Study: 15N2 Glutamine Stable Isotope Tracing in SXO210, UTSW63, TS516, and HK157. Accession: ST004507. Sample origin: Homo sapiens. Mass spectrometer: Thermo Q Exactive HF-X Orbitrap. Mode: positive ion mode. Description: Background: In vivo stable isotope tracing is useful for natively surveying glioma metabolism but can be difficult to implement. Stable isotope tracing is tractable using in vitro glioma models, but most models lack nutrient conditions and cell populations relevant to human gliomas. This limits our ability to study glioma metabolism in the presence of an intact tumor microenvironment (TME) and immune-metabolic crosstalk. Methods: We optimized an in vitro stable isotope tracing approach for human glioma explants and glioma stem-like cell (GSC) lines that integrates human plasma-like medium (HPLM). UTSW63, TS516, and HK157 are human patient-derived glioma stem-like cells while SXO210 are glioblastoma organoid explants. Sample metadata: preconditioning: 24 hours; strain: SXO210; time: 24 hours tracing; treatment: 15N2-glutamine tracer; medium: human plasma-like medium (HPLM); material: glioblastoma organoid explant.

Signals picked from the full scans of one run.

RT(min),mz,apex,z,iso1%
12.61,240.094,4.7e4,-,-
12.61,155.106,4.6e4,-,-
12.61,158.012,3.5e4,-,-
12.61,112.039,3.2e4,-,-
12.63,122.078,2.7e5,-,-
12.63,212.084,8.4e4,-,-
12.63,194.083,6.8e4,-,-
12.63,311.943,4.9e4,-,-
12.63,391.910,4.5e4,-,-
12.63,95.062,4.5e4,-,-
12.63,340.949,3.9e4,-,-
12.63,241.091,3.0e4,-,-
12.65,213.093,5.5e4,-,-
12.65,318.299,5.1e4,-,-
12.65,198.185,4.6e4,-,-
12.65,156.102,3.8e4,-,-
12.65,387.149,3.7e4,-,-
12.65,328.211,3.2e4,-,-
12.67,230.174,4.9e4,-,-
12.67,72.081,4.4e4,-,-
12.67,263.204,3.6e4,-,-
12.67,105.070,3.3e4,-,-
12.69,212.120,3.7e4,-,-
12.69,158.117,3.3e4,-,-
12.71,74.060,4.2e5,-,-
12.71,225.246,1.4e5,-,-
12.71,212.038,1.1e5,-,-
12.71,130.097,1.0e5,-,-
12.71,213.093,6.4e4,-,-
12.71,158.092,6.4e4,-,-
12.71,206.066,5.4e4,-,-
12.71,503.375,5.2e4,-,-
12.71,97.065,4.7e4,-,-
12.71,225.060,3.5e4,-,-
12.71,278.902,3.1e4,-,-
12.73,123.055,2.0e5,-,-
12.73,122.056,1.4e5,-,-
12.73,195.122,9.4e4,-,-
12.73,226.143,5.3e4,-,-
12.73,172.096,4.7e4,-,-
12.73,155.154,4.7e4,-,-
12.73,283.174,4.5e4,-,-
12.73,397.293,3.7e4,-,-
12.73,496.302,3.5e4,-,-
12.75,113.107,8.9e4,-,-
12.75,241.154,6.2e4,-,-
12.75,188.128,4.8e4,-,-
12.75,190.107,4.0e4,-,-
12.75,256.175,3.1e4,-,-
12.77,175.122,7.4e4,-,-
12.77,178.035,4.5e4,-,-
12.79,169.133,8.3e4,-,-
12.79,228.089,6.8e4,-,-
12.79,110.060,6.3e4,-,-
12.79,242.174,6.1e4,-,-
12.79,212.108,5.3e4,-,-
12.79,160.060,3.9e4,-,-
12.79,165.065,3.9e4,-,-
12.79,466.140,3.7e4,-,-
12.79,87.092,3.6e4,-,-
12.79,73.028,3.0e4,-,-
12.81,225.243,1.4e5,-,-
12.81,212.153,1.2e5,-,-
12.81,118.110,7.6e4,-,-
12.81,197.016,5.1e4,-,-
12.81,332.047,4.8e4,-,-
12.81,176.116,4.5e4,-,-
12.81,264.927,4.3e4,-,-
12.81,175.162,4.3e4,-,-
12.81,174.112,3.5e4,-,-
12.82,212.097,2.5e5,-,-
12.82,107.089,6.0e4,-,-
12.82,147.055,3.8e4,-,-
12.82,248.169,3.7e4,-,-
12.82,375.901,3.3e4,-,-
12.82,339.969,3.2e4,-,-
12.84,126.066,3.2e4,-,-
12.86,228.231,6.9e4,-,-
12.86,167.081,4.4e4,-,-
12.86,96.922,3.7e4,-,-
12.88,179.063,5.0e4,-,-
12.88,115.094,4.5e4,-,-
12.88,368.999,3.6e4,-,-
12.88,162.899,3.5e4,-,-
12.88,149.059,3.5e4,-,-
12.88,250.891,3.0e4,-,-
12.90,137.071,4.9e4,-,-
12.92,149.071,4.6e4,-,-
12.92,154.005,4.1e4,-,-
12.92,249.122,3.4e4,-,-
12.94,400.886,4.3e4,-,-
12.94,228.122,3.7e4,-,-
12.94,199.000,3.4e4,-,-
12.96,165.050,1.3e5,-,-
12.96,382.875,3.4e4,-,-
12.98,198.123,5.1e4,-,-
12.98,432.278,4.5e4,-,-
12.98,76.076,4.2e4,-,-
12.98,263.087,3.1e4,-,-
12.98,206.128,3.1e4,-,-
13.00,212.100,2.9e5,-,-
13.00,322.076,2.7e5,-,-
13.00,100.039,5.2e4,-,-
13.00,129.102,4.4e4,-,-
13.00,300.200,3.2e4,-,-
13.02,119.089,2.8e5,-,-
13.02,344.057,1.1e5,-,-
13.02,74.061,7.7e4,-,-
13.02,360.032,6.9e4,-,-
13.02,139.987,4.5e4,-,-
13.02,103.956,4.0e4,-,-
13.04,122.084,2.1e5,-,-
13.04,241.154,5.4e4,-,-
13.04,384.220,4.1e4,-,-
13.04,235.912,4.0e4,-,-
13.04,132.076,3.8e4,-,-
13.04,315.066,3.5e4,-,-
13.06,252.048,4.9e4,-,-
13.06,452.320,4.6e4,-,-
13.06,176.091,4.4e4,-,-
13.06,102.034,4.3e4,-,-
13.06,274.993,3.9e4,-,-
13.06,140.118,3.2e4,-,-
13.08,214.180,8.5e4,-,-
13.08,122.090,6.1e4,-,-
13.08,212.113,4.7e4,-,-
13.09,250.037,6.2e4,-,-
13.09,156.990,5.5e4,-,-
13.09,279.158,3.8e4,-,-
13.09,204.989,3.5e4,-,-
13.11,181.028,6.8e5,-,-
13.11,124.087,3.8e5,-,-
13.11,225.242,1.5e5,-,-
13.11,502.371,1.2e5,-,-
13.11,126.055,1.1e5,-,-
13.11,120.065,9.1e4,-,-
13.11,229.198,6.8e4,-,-
13.11,213.093,5.4e4,-,-
13.11,220.925,5.1e4,-,-
13.11,155.106,4.3e4,-,-
13.11,138.066,4.2e4,-,-
13.11,193.158,4.1e4,-,-
13.11,230.174,4.0e4,-,-
13.11,389.229,3.7e4,-,-
13.11,263.204,3.5e4,-,-
13.11,406.202,3.5e4,-,-
13.11,97.065,3.2e4,-,-
13.11,198.185,3.2e4,-,-
13.11,130.097,3.0e4,-,-
13.13,194.117,3.3e5,-,-
13.13,152.047,2.3e5,-,-
13.13,122.056,1.6e5,-,-
13.13,212.037,1.2e5,-,-
13.13,170.128,1.1e5,-,-
13.13,214.098,1.1e5,-,-
13.13,546.398,1.1e5,1,33
13.13,250.177,9.6e4,-,-
13.13,109.101,9.5e4,-,-
13.13,266.171,7.6e4,-,-
13.13,213.123,6.3e4,-,-
13.13,297.159,6.0e4,-,-
13.13,151.096,5.6e4,-,-
13.13,178.035,4.9e4,-,-
13.13,149.071,4.7e4,-,-
13.13,162.899,3.6e4,-,-
13.13,212.083,3.5e4,-,-
13.13,259.128,3.3e4,-,-
13.13,318.299,3.3e4,-,-
13.13,311.203,3.0e4,-,-
13.15,147.076,7.4e4,-,-
13.15,211.169,4.5e4,-,-
13.15,308.184,3.6e4,-,-
13.15,415.323,3.1e4,-,-
13.17,122.079,1.5e5,-,-
13.17,212.088,1.2e5,-,-
13.17,225.245,7.6e4,-,-
13.17,215.093,5.1e4,-,-
13.17,328.211,4.1e4,-,-
13.17,184.919,3.3e4,-,-
13.19,197.016,4.7e4,-,-
13.19,225.060,4.7e4,-,-
13.19,634.450,4.4e4,-,-
13.19,371.118,4.3e4,-,-
13.19,156.102,3.1e4,-,-
13.21,378.899,7.2e4,-,-
13.21,96.057,3.5e4,-,-
13.21,186.148,3.4e4,-,-
13.21,416.859,3.3e4,-,-
13.23,448.116,1.1e5,-,-
13.25,212.152,1.2e5,-,-
13.25,189.073,6.3e4,-,-
13.25,95.077,4.1e4,-,-
13.25,258.022,3.2e4,-,-
13.27,212.101,2.5e5,-,-
13.27,212.164,7.8e4,-,-
13.27,143.081,7.0e4,-,-
13.27,175.089,5.9e4,-,-
13.27,251.054,4.9e4,-,-
13.27,215.102,4.0e4,-,-
13.27,266.151,4.0e4,-,-
